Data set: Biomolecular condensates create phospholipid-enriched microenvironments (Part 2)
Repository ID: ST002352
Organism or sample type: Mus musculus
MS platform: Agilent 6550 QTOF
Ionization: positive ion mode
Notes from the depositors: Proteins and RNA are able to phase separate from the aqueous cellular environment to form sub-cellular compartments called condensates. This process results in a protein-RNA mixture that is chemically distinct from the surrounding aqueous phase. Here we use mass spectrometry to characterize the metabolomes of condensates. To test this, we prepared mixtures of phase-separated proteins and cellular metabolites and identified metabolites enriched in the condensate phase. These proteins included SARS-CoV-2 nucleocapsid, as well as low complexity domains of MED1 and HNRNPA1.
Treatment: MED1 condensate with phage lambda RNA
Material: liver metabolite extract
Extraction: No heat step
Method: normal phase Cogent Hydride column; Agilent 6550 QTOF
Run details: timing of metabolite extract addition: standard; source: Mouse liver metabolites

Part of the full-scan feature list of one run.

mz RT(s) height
525.3 59 1.6e4
165.1 59 1.2e4
431.2 59 1.2e4
379.3 59 1.1e4
451.4 59 8.7e3
600.5 60 2.4e4
256.2 60 2.1e4
153.1 60 2.0e4
121.1 60 1.7e4
361.3 60 1.3e4
425.9 60 1.3e4
427.9 60 1.3e4
614.5 60 1.2e4
119.1 61 1.6e4
372.2 61 1.6e4
166.1 61 1.4e4
259.2 62 3.2e4
251.2 62 2.3e4
231.2 62 1.1e4
173.1 62 9.7e3
202.1 63 3.3e4
433.2 63 1.7e4
245.2 63 1.5e4
481.5 63 1.2e4
201.2 63 1.2e4
650.1 63 1.1e4
127.1 63 1.1e4
249.2 63 1.0e4
954.1 63 9.6e3
639.1 63 9.2e3
901.2 64 2.2e4
215.2 64 1.6e4
610.1 64 1.6e4
930.2 64 1.3e4
323.3 64 1.3e4
345.3 64 1.0e4
189.1 65 2.4e4
515.3 65 1.3e4
496.4 65 1.2e4
319.2 65 9.5e3
